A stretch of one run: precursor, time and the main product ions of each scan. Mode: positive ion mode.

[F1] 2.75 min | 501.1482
| m/z | rel. int. |
|---|---|
| 496.594 | 999 |
| 399.144 | 777 |
| 396.013 | 808 |
| 377.140 | 808 |
| 344.975 | 698 |
| 337.077 | 856 |
| 327.139 | 729 |
| 326.049 | 698 |
| 318.997 | 761 |
| 297.121 | 888 |
| 293.134 | 777 |
| 285.178 | 936 |
| 136.920 | 936 |
| 133.084 | 777 |

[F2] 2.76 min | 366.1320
| m/z | rel. int. |
|---|---|
| 366.134 | 999 |
| 328.891 | 274 |
| 322.115 | 324 |
| 318.041 | 274 |
| 315.190 | 274 |
| 301.083 | 317 |
| 272.217 | 274 |
| 253.010 | 288 |
| 207.111 | 380 |
| 192.895 | 373 |
| 183.102 | 302 |
| 181.042 | 302 |
| 153.985 | 295 |
| 149.053 | 345 |

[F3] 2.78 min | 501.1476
| m/z | rel. int. |
|---|---|
| 489.545 | 999 |
| 396.041 | 718 |
| 300.100 | 702 |
| 297.022 | 812 |
| 281.125 | 702 |
| 280.169 | 796 |
| 261.031 | 952 |
| 253.067 | 702 |
| 238.079 | 780 |
| 203.032 | 859 |
| 184.102 | 765 |
| 168.008 | 687 |
| 163.076 | 749 |
| 151.018 | 765 |

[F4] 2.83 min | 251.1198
| m/z | rel. int. |
|---|---|
| 249.109 | 999 |
| 241.132 | 374 |
| 238.072 | 300 |
| 235.094 | 300 |
| 233.221 | 374 |
| 232.947 | 276 |
| 207.111 | 365 |
| 195.080 | 365 |
| 175.151 | 365 |
| 163.954 | 382 |
| 157.088 | 398 |
| 151.844 | 317 |
| 136.067 | 349 |
| 132.057 | 284 |

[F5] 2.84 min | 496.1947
| m/z | rel. int. |
|---|---|
| 439.673 | 417 |
| 361.021 | 446 |
| 347.145 | 514 |
| 337.107 | 359 |
| 280.032 | 398 |
| 267.021 | 437 |
| 227.091 | 417 |
| 225.110 | 504 |
| 220.035 | 524 |
| 185.078 | 999 |
| 153.058 | 543 |
| 153.016 | 388 |
| 142.064 | 475 |
| 125.056 | 378 |

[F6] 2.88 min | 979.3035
| m/z | rel. int. |
|---|---|
| 857.073 | 254 |
| 791.542 | 159 |
| 762.554 | 174 |
| 527.518 | 170 |
| 513.149 | 163 |
| 501.280 | 163 |
| 501.157 | 999 |
| 292.100 | 218 |
| 251.925 | 151 |
| 251.136 | 166 |
| 241.132 | 218 |
| 240.986 | 159 |
| 204.814 | 163 |
| 181.047 | 159 |

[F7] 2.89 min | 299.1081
| m/z | rel. int. |
|---|---|
| 297.244 | 830 |
| 297.130 | 652 |
| 291.128 | 474 |
| 282.091 | 415 |
| 281.192 | 440 |
| 277.086 | 533 |
| 268.068 | 999 |
| 259.063 | 559 |
| 257.253 | 610 |
| 223.048 | 550 |
| 205.088 | 398 |
| 184.059 | 398 |
| 145.047 | 508 |
| 137.053 | 415 |

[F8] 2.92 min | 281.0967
| m/z | rel. int. |
|---|---|
| 279.124 | 702 |
| 259.071 | 999 |
| 247.131 | 780 |
| 243.132 | 843 |
| 229.069 | 765 |
| 227.019 | 859 |
| 225.110 | 749 |
| 221.085 | 687 |
| 212.777 | 734 |
| 206.930 | 702 |
| 133.105 | 671 |
| 129.071 | 718 |
| 127.038 | 687 |
| 116.064 | 671 |

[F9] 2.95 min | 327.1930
| m/z | rel. int. |
|---|---|
| 327.194 | 963 |
| 325.159 | 999 |
| 312.163 | 436 |
| 309.135 | 509 |
| 294.151 | 572 |
| 285.275 | 708 |
| 283.176 | 500 |
| 268.069 | 500 |
| 251.136 | 563 |
| 197.056 | 518 |
| 197.008 | 445 |
| 146.978 | 436 |
| 107.049 | 500 |
| 105.070 | 427 |

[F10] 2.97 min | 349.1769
| m/z | rel. int. |
|---|---|
| 311.137 | 477 |
| 293.119 | 999 |
| 291.107 | 540 |
| 291.073 | 486 |
| 288.002 | 549 |
| 286.049 | 576 |
| 230.119 | 612 |
| 212.082 | 495 |
| 211.072 | 630 |
| 189.113 | 504 |
| 185.075 | 585 |
| 155.054 | 459 |
| 153.060 | 468 |
| 125.067 | 549 |

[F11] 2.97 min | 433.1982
| m/z | rel. int. |
|---|---|
| 433.197 | 999 |
| 431.220 | 283 |
| 320.998 | 270 |
| 303.152 | 405 |
| 300.204 | 371 |
| 300.166 | 250 |
| 299.115 | 263 |
| 279.107 | 297 |
| 249.084 | 270 |
| 239.121 | 277 |
| 229.057 | 351 |
| 181.047 | 243 |
| 151.040 | 283 |
| 101.949 | 331 |

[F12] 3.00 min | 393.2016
| m/z | rel. int. |
|---|---|
| 393.204 | 999 |
| 391.700 | 168 |
| 373.178 | 139 |
| 347.669 | 168 |
| 311.909 | 185 |
| 309.086 | 178 |
| 307.144 | 200 |
| 281.172 | 143 |
| 267.131 | 150 |
| 260.090 | 175 |
| 233.163 | 164 |
| 201.040 | 168 |
| 192.081 | 146 |
| 131.046 | 161 |

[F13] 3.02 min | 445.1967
| m/z | rel. int. |
|---|---|
| 411.171 | 199 |
| 267.146 | 186 |
| 265.143 | 999 |
| 248.131 | 159 |
| 247.137 | 172 |
| 205.128 | 182 |
| 191.081 | 165 |
| 183.078 | 175 |
| 167.070 | 175 |
| 163.066 | 162 |
| 149.061 | 152 |
| 143.088 | 155 |
| 141.048 | 213 |
| 133.103 | 169 |

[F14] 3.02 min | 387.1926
| m/z | rel. int. |
|---|---|
| 385.209 | 346 |
| 372.232 | 279 |
| 349.177 | 262 |
| 336.062 | 268 |
| 333.059 | 290 |
| 330.076 | 279 |
| 304.103 | 301 |
| 302.868 | 273 |
| 208.148 | 547 |
| 207.137 | 999 |
| 149.092 | 458 |
| 147.116 | 290 |
| 121.100 | 279 |
| 113.063 | 318 |

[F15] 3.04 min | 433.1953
| m/z | rel. int. |
|---|---|
| 428.205 | 765 |
| 423.687 | 921 |
| 412.192 | 858 |
| 409.147 | 749 |
| 352.069 | 827 |
| 350.677 | 718 |
| 325.169 | 999 |
| 300.176 | 687 |
| 263.074 | 749 |
| 252.086 | 687 |
| 249.112 | 703 |
| 217.081 | 827 |
| 213.079 | 765 |
| 115.042 | 640 |

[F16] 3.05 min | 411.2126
| m/z | rel. int. |
|---|---|
| 409.185 | 999 |
| 408.797 | 221 |
| 354.171 | 226 |
| 354.100 | 230 |
| 278.161 | 366 |
| 250.074 | 221 |
| 232.164 | 217 |
| 225.113 | 221 |
| 223.096 | 253 |
| 137.065 | 221 |
| 136.056 | 262 |
| 125.044 | 203 |
| 112.098 | 230 |
| 111.040 | 276 |

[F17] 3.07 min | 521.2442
| m/z | rel. int. |
|---|---|
| 519.288 | 457 |
| 519.142 | 999 |
| 518.620 | 321 |
| 510.506 | 364 |
| 510.003 | 414 |
| 501.008 | 328 |
| 480.498 | 442 |
| 444.503 | 350 |
| 387.128 | 350 |
| 337.101 | 821 |
| 295.152 | 321 |
| 231.046 | 421 |
| 188.050 | 400 |
| 124.058 | 328 |

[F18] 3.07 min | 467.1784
| m/z | rel. int. |
|---|---|
| 381.047 | 556 |
| 371.154 | 582 |
| 369.106 | 556 |
| 355.134 | 607 |
| 337.055 | 620 |
| 308.093 | 531 |
| 283.150 | 999 |
| 267.128 | 632 |
| 255.158 | 544 |
| 225.110 | 632 |
| 223.099 | 594 |
| 211.097 | 582 |
| 157.033 | 518 |
| 128.065 | 607 |

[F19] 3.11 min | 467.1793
| m/z | rel. int. |
|---|---|
| 465.117 | 758 |
| 460.660 | 792 |
| 391.168 | 775 |
| 378.084 | 810 |
| 377.137 | 775 |
| 363.070 | 775 |
| 331.075 | 775 |
| 264.118 | 758 |
| 217.084 | 913 |
| 191.034 | 999 |
| 157.070 | 740 |
| 151.033 | 758 |
| 91.055 | 827 |
| 80.072 | 792 |

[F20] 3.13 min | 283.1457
| m/z | rel. int. |
|---|---|
| 281.137 | 999 |
| 266.138 | 282 |
| 266.068 | 282 |
| 265.212 | 349 |
| 265.139 | 724 |
| 257.075 | 329 |
| 234.060 | 261 |
| 217.119 | 275 |
| 209.048 | 275 |
| 161.087 | 349 |
| 147.058 | 302 |
| 145.047 | 329 |
| 133.091 | 349 |
| 99.001 | 268 |

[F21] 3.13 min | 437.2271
| m/z | rel. int. |
|---|---|
| 435.266 | 694 |
| 435.204 | 881 |
| 418.980 | 813 |
| 391.160 | 813 |
| 372.870 | 711 |
| 335.085 | 644 |
| 295.083 | 694 |
| 230.112 | 694 |
| 225.125 | 728 |
| 223.262 | 999 |
| 192.070 | 779 |
| 167.069 | 644 |
| 158.067 | 898 |
| 131.087 | 796 |

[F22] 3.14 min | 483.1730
| m/z | rel. int. |
|---|---|
| 481.258 | 999 |
| 480.044 | 292 |
| 471.755 | 328 |
| 469.234 | 300 |
| 434.920 | 300 |
| 412.313 | 321 |
| 291.124 | 357 |
| 284.157 | 335 |
| 267.115 | 371 |
| 265.140 | 557 |
| 265.089 | 342 |
| 241.144 | 314 |
| 181.047 | 870 |
| 161.058 | 378 |

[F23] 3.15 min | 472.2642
| m/z | rel. int. |
|---|---|
| 470.740 | 368 |
| 470.234 | 430 |
| 455.246 | 999 |
| 378.103 | 447 |
| 375.226 | 412 |
| 371.138 | 377 |
| 305.155 | 368 |
| 279.147 | 535 |
| 265.076 | 386 |
| 261.131 | 579 |
| 243.089 | 386 |
| 240.143 | 447 |
| 139.048 | 377 |
| 110.969 | 377 |

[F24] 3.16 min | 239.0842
| m/z | rel. int. |
|---|---|
| 239.087 | 999 |
| 231.031 | 107 |
| 223.209 | 104 |
| 219.101 | 123 |
| 216.829 | 164 |
| 191.918 | 133 |
| 159.072 | 138 |
| 158.072 | 136 |
| 149.092 | 123 |
| 142.821 | 133 |
| 131.936 | 115 |
| 125.136 | 128 |
| 103.056 | 115 |
| 82.889 | 125 |

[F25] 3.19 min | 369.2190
| m/z | rel. int. |
|---|---|
| 369.223 | 999 |
| 359.080 | 361 |
| 347.164 | 476 |
| 329.137 | 346 |
| 326.074 | 446 |
| 317.155 | 369 |
| 291.124 | 346 |
| 287.094 | 384 |
| 273.144 | 369 |
| 267.164 | 330 |
| 177.055 | 353 |
| 144.097 | 330 |
| 127.114 | 330 |
| 91.057 | 500 |

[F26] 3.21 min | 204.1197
| m/z | rel. int. |
|---|---|
| 204.123 | 329 |
| 190.065 | 222 |
| 186.120 | 218 |
| 183.010 | 209 |
| 173.066 | 169 |
| 171.918 | 84 |
| 165.036 | 186 |
| 159.125 | 186 |
| 158.801 | 62 |
| 158.116 | 999 |
| 157.997 | 151 |
| 144.001 | 195 |
| 81.951 | 36 |

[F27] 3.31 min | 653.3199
| m/z | rel. int. |
|---|---|
| 644.833 | 948 |
| 547.237 | 796 |
| 527.088 | 829 |
| 505.190 | 864 |
| 477.118 | 846 |
| 459.289 | 914 |
| 387.108 | 796 |
| 383.194 | 999 |
| 367.205 | 897 |
| 365.199 | 778 |
| 312.025 | 778 |
| 238.106 | 965 |
| 151.035 | 948 |
| 123.047 | 880 |

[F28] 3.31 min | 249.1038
| m/z | rel. int. |
|---|---|
| 247.103 | 823 |
| 233.122 | 720 |
| 221.114 | 720 |
| 215.074 | 867 |
| 201.099 | 617 |
| 191.114 | 705 |
| 190.067 | 617 |
| 167.103 | 602 |
| 163.076 | 764 |
| 142.081 | 661 |
| 137.104 | 764 |
| 135.057 | 999 |
| 132.046 | 720 |
| 121.086 | 764 |

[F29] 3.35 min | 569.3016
| m/z | rel. int. |
|---|---|
| 567.297 | 999 |
| 557.768 | 526 |
| 484.542 | 526 |
| 372.221 | 600 |
| 369.148 | 557 |
| 332.075 | 568 |
| 312.191 | 484 |
| 294.107 | 578 |
| 283.185 | 526 |
| 254.151 | 547 |
| 251.089 | 473 |
| 243.126 | 463 |
| 133.081 | 463 |
| 101.093 | 557 |

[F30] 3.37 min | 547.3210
| m/z | rel. int. |
|---|---|
| 547.324 | 680 |
| 545.284 | 800 |
| 545.189 | 999 |
| 479.220 | 404 |
| 312.106 | 369 |
| 307.147 | 354 |
| 296.285 | 446 |
| 265.164 | 361 |
| 229.937 | 340 |
| 221.139 | 517 |
| 199.123 | 376 |
| 160.090 | 376 |
| 133.087 | 638 |
| 131.067 | 347 |

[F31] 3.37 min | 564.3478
| m/z | rel. int. |
|---|---|
| 553.831 | 326 |
| 547.331 | 999 |
| 546.609 | 393 |
| 541.280 | 380 |
| 540.234 | 306 |
| 508.260 | 300 |
| 365.143 | 566 |
| 295.155 | 326 |
| 283.141 | 306 |
| 267.154 | 306 |
| 263.113 | 306 |
| 251.104 | 366 |
| 184.075 | 313 |
| 117.130 | 406 |

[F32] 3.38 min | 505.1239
| m/z | rel. int. |
|---|---|
| 505.128 | 999 |
| 487.082 | 82 |
| 437.231 | 77 |
| 420.730 | 66 |
| 410.182 | 70 |
| 403.142 | 73 |
| 352.091 | 80 |
| 291.131 | 65 |
| 267.156 | 69 |
| 229.983 | 67 |
| 209.152 | 105 |
| 176.891 | 66 |
| 151.099 | 72 |
| 133.103 | 145 |

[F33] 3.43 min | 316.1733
| m/z | rel. int. |
|---|---|
| 307.692 | 333 |
| 305.106 | 421 |
| 301.103 | 469 |
| 297.148 | 340 |
| 297.097 | 387 |
| 294.058 | 394 |
| 253.069 | 340 |
| 219.118 | 999 |
| 213.105 | 353 |
| 189.091 | 415 |
| 150.063 | 550 |
| 149.061 | 999 |
| 149.026 | 360 |
| 137.074 | 367 |

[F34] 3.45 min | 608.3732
| m/z | rel. int. |
|---|---|
| 605.333 | 406 |
| 592.361 | 414 |
| 520.710 | 463 |
| 380.219 | 577 |
| 365.130 | 503 |
| 325.165 | 471 |
| 291.127 | 536 |
| 272.099 | 512 |
| 267.162 | 999 |
| 265.137 | 414 |
| 239.117 | 422 |
| 177.111 | 398 |
| 173.066 | 398 |
| 116.154 | 414 |

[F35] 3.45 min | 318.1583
| m/z | rel. int. |
|---|---|
| 303.152 | 742 |
| 301.114 | 681 |
| 299.135 | 681 |
| 299.066 | 681 |
| 287.691 | 939 |
| 272.062 | 772 |
| 227.088 | 772 |
| 193.147 | 939 |
| 187.112 | 666 |
| 149.007 | 681 |
| 146.091 | 999 |
| 144.075 | 924 |
| 133.081 | 909 |
| 123.048 | 742 |

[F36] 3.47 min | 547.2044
| m/z | rel. int. |
|---|---|
| 547.211 | 999 |
| 545.289 | 320 |
| 545.192 | 150 |
| 544.699 | 229 |
| 544.215 | 181 |
| 494.259 | 170 |
| 422.688 | 147 |
| 400.191 | 153 |
| 313.141 | 156 |
| 307.149 | 221 |
| 267.159 | 221 |
| 258.110 | 150 |
| 209.043 | 144 |
| 99.066 | 167 |

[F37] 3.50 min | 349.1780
| m/z | rel. int. |
|---|---|
| 347.676 | 375 |
| 347.165 | 999 |
| 313.215 | 390 |
| 310.086 | 390 |
| 305.168 | 390 |
| 297.073 | 404 |
| 283.041 | 453 |
| 264.309 | 375 |
| 252.116 | 375 |
| 200.045 | 418 |
| 198.015 | 340 |
| 153.122 | 361 |
| 153.053 | 390 |
| 145.104 | 383 |

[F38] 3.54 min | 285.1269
| m/z | rel. int. |
|---|---|
| 285.125 | 999 |
| 283.151 | 369 |
| 271.081 | 361 |
| 265.050 | 377 |
| 264.085 | 546 |
| 249.096 | 361 |
| 223.131 | 315 |
| 215.176 | 307 |
| 209.086 | 338 |
| 207.100 | 392 |
| 183.103 | 277 |
| 179.004 | 369 |
| 165.090 | 292 |
| 128.065 | 269 |

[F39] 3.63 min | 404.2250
| m/z | rel. int. |
|---|---|
| 404.230 | 999 |
| 401.197 | 176 |
| 395.320 | 176 |
| 395.223 | 258 |
| 393.212 | 229 |
| 389.198 | 170 |
| 351.804 | 185 |
| 346.082 | 211 |
| 285.165 | 328 |
| 263.144 | 302 |
| 241.135 | 188 |
| 219.126 | 170 |
| 188.105 | 190 |
| 133.084 | 196 |

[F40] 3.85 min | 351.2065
| m/z | rel. int. |
|---|---|
| 349.198 | 999 |
| 349.163 | 522 |
| 334.211 | 371 |
| 321.119 | 326 |
| 282.057 | 431 |
| 245.157 | 326 |
| 231.834 | 318 |
| 229.087 | 371 |
| 217.090 | 326 |
| 205.125 | 326 |
| 183.102 | 333 |
| 179.114 | 333 |
| 173.907 | 341 |
| 142.094 | 341 |

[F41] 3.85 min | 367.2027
| m/z | rel. int. |
|---|---|
| 365.187 | 999 |
| 365.137 | 820 |
| 309.167 | 241 |
| 296.018 | 132 |
| 293.240 | 132 |
| 252.141 | 179 |
| 251.146 | 173 |
| 251.124 | 320 |
| 246.077 | 147 |
| 214.097 | 135 |
| 167.070 | 132 |
| 133.061 | 159 |
| 102.050 | 147 |
| 93.068 | 147 |

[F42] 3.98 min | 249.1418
| m/z | rel. int. |
|---|---|
| 247.133 | 999 |
| 241.131 | 541 |
| 241.101 | 326 |
| 236.111 | 341 |
| 230.040 | 385 |
| 213.765 | 333 |
| 211.094 | 326 |
| 205.119 | 348 |
| 200.116 | 385 |
| 183.080 | 333 |
| 175.069 | 318 |
| 141.888 | 414 |
| 131.055 | 326 |
| 116.103 | 363 |

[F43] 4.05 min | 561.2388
| m/z | rel. int. |
|---|---|
| 547.315 | 695 |
| 521.742 | 724 |
| 498.974 | 695 |
| 463.140 | 767 |
| 435.846 | 695 |
| 356.684 | 695 |
| 337.107 | 999 |
| 276.122 | 739 |
| 260.186 | 898 |
| 237.093 | 695 |
| 211.070 | 753 |
| 164.878 | 956 |
| 115.076 | 681 |
| 103.130 | 666 |

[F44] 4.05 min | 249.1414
| m/z | rel. int. |
|---|---|
| 247.102 | 722 |
| 233.120 | 796 |
| 232.152 | 666 |
| 229.985 | 870 |
| 229.085 | 999 |
| 224.066 | 999 |
| 208.042 | 796 |
| 207.099 | 907 |
| 157.107 | 833 |
| 139.003 | 814 |
| 135.054 | 740 |
| 126.119 | 740 |
| 105.074 | 907 |
| 102.924 | 629 |

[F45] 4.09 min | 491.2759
| m/z | rel. int. |
|---|---|
| 491.276 | 999 |
| 476.261 | 420 |
| 466.895 | 487 |
| 449.244 | 495 |
| 441.214 | 445 |
| 438.651 | 453 |
| 407.224 | 487 |
| 353.183 | 428 |
| 319.181 | 428 |
| 267.163 | 546 |
| 228.058 | 428 |
| 221.135 | 420 |
| 157.097 | 445 |
| 87.868 | 420 |

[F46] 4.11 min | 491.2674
| m/z | rel. int. |
|---|---|
| 489.262 | 999 |
| 489.247 | 984 |
| 474.882 | 835 |
| 471.247 | 820 |
| 391.216 | 746 |
| 352.823 | 820 |
| 287.711 | 865 |
| 255.087 | 790 |
| 243.052 | 761 |
| 233.078 | 984 |
| 198.150 | 776 |
| 162.099 | 731 |
| 130.107 | 999 |
| 107.050 | 865 |

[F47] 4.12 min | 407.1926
| m/z | rel. int. |
|---|---|
| 405.231 | 623 |
| 405.188 | 633 |
| 388.198 | 593 |
| 387.147 | 465 |
| 375.206 | 465 |
| 351.192 | 475 |
| 347.227 | 455 |
| 338.152 | 534 |
| 252.304 | 554 |
| 251.124 | 999 |
| 227.034 | 475 |
| 161.137 | 495 |
| 135.078 | 455 |
| 122.045 | 534 |

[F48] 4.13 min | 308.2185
| m/z | rel. int. |
|---|---|
| 308.219 | 999 |
| 299.190 | 422 |
| 285.729 | 388 |
| 268.033 | 379 |
| 265.958 | 525 |
| 250.118 | 370 |
| 213.169 | 542 |
| 211.881 | 568 |
| 209.115 | 422 |
| 175.077 | 370 |
| 169.080 | 448 |
| 163.116 | 766 |
| 157.085 | 388 |
| 137.098 | 353 |

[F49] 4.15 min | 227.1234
| m/z | rel. int. |
|---|---|
| 218.097 | 712 |
| 210.119 | 876 |
| 209.122 | 644 |
| 207.133 | 493 |
| 204.917 | 479 |
| 185.019 | 479 |
| 170.871 | 712 |
| 163.116 | 999 |
| 152.959 | 534 |
| 135.118 | 561 |
| 134.078 | 534 |
| 127.073 | 657 |
| 122.075 | 575 |
| 107.046 | 630 |

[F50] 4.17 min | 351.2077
| m/z | rel. int. |
|---|---|
| 349.200 | 999 |
| 349.156 | 458 |
| 325.083 | 261 |
| 307.182 | 241 |
| 292.174 | 305 |
| 288.082 | 241 |
| 271.160 | 231 |
| 227.160 | 251 |
| 205.241 | 246 |
| 205.130 | 280 |
| 195.102 | 246 |
| 189.080 | 275 |
| 179.106 | 256 |
| 125.096 | 266 |

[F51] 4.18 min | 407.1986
| m/z | rel. int. |
|---|---|
| 392.255 | 810 |
| 391.211 | 791 |
| 339.071 | 867 |
| 333.178 | 829 |
| 315.830 | 810 |
| 312.243 | 886 |
| 289.117 | 867 |
| 281.082 | 791 |
| 218.182 | 867 |
| 202.046 | 791 |
| 198.122 | 999 |
| 159.062 | 791 |
| 147.084 | 810 |
| 118.067 | 829 |

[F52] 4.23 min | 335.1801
| m/z | rel. int. |
|---|---|
| 335.182 | 999 |
| 333.162 | 169 |
| 313.722 | 152 |
| 303.166 | 166 |
| 293.104 | 134 |
| 271.075 | 131 |
| 259.086 | 148 |
| 253.181 | 155 |
| 230.130 | 184 |
| 223.125 | 194 |
| 216.100 | 138 |
| 207.136 | 155 |
| 137.058 | 173 |
| 117.076 | 215 |

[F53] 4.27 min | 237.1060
| m/z | rel. int. |
|---|---|
| 235.130 | 999 |
| 235.103 | 666 |
| 234.798 | 450 |
| 219.139 | 516 |
| 219.106 | 699 |
| 217.151 | 699 |
| 217.084 | 732 |
| 212.963 | 666 |
| 199.075 | 316 |
| 195.069 | 749 |
| 137.095 | 366 |
| 134.946 | 716 |
| 106.137 | 915 |
| 105.072 | 782 |

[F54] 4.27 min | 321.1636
| m/z | rel. int. |
|---|---|
| 321.160 | 999 |
| 319.186 | 453 |
| 241.128 | 341 |
| 220.144 | 292 |
| 217.113 | 316 |
| 211.123 | 279 |
| 210.981 | 267 |
| 203.074 | 273 |
| 167.110 | 379 |
| 166.975 | 273 |
| 165.080 | 391 |
| 150.991 | 329 |
| 115.998 | 292 |
| 107.041 | 341 |

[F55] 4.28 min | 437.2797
| m/z | rel. int. |
|---|---|
| 435.729 | 320 |
| 435.271 | 705 |
| 435.232 | 999 |
| 431.266 | 256 |
| 419.286 | 315 |
| 349.135 | 326 |
| 326.225 | 294 |
| 283.147 | 256 |
| 255.125 | 267 |
| 215.135 | 320 |
| 211.085 | 251 |
| 137.095 | 256 |
| 123.043 | 246 |
| 79.991 | 267 |

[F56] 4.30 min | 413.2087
| m/z | rel. int. |
|---|---|
| 411.233 | 999 |
| 397.185 | 772 |
| 393.248 | 692 |
| 375.261 | 666 |
| 370.112 | 666 |
| 286.086 | 772 |
| 280.139 | 799 |
| 243.163 | 706 |
| 219.050 | 666 |
| 205.128 | 653 |
| 205.088 | 653 |
| 133.073 | 692 |
| 125.101 | 706 |
| 123.045 | 746 |

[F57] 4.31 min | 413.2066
| m/z | rel. int. |
|---|---|
| 413.211 | 999 |
| 397.162 | 102 |
| 371.116 | 82 |
| 321.162 | 104 |
| 317.165 | 118 |
| 306.042 | 100 |
| 285.154 | 93 |
| 267.164 | 98 |
| 230.167 | 80 |
| 208.066 | 86 |
| 205.088 | 91 |
| 167.068 | 95 |
| 151.075 | 86 |
| 143.106 | 80 |

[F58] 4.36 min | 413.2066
| m/z | rel. int. |
|---|---|
| 411.266 | 514 |
| 411.202 | 999 |
| 406.201 | 436 |
| 280.132 | 485 |
| 275.131 | 436 |
| 259.211 | 427 |
| 247.133 | 504 |
| 229.114 | 427 |
| 209.048 | 485 |
| 182.058 | 601 |
| 163.111 | 514 |
| 150.061 | 553 |
| 137.046 | 427 |
| 125.098 | 446 |

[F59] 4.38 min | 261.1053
| m/z | rel. int. |
|---|---|
| 247.237 | 707 |
| 246.149 | 784 |
| 239.170 | 999 |
| 223.090 | 568 |
| 217.061 | 615 |
| 214.846 | 907 |
| 203.106 | 584 |
| 195.135 | 676 |
| 192.064 | 599 |
| 178.129 | 676 |
| 175.082 | 907 |
| 167.070 | 584 |
| 149.917 | 584 |
| 119.083 | 676 |

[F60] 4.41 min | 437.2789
| m/z | rel. int. |
|---|---|
| 437.285 | 999 |
| 435.268 | 521 |
| 435.236 | 319 |
| 435.199 | 205 |
| 435.148 | 149 |
| 426.243 | 179 |
| 382.131 | 146 |
| 352.076 | 155 |
| 307.150 | 149 |
| 267.066 | 173 |
| 251.158 | 176 |
| 203.128 | 179 |
| 145.102 | 167 |
| 127.080 | 179 |

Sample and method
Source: Homo sapiens
Mass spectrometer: maXis
Study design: Skin swabs from many body sites of two healthy volunteers were analysed by LC-MS/MS to map the molecular composition of the skin surface in 3D. Beauty products used by the subjects and blanks are also included.
Extract: ethanol-water (1:1)
Method: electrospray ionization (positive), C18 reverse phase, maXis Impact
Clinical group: healthy
Material: skin swab
Study: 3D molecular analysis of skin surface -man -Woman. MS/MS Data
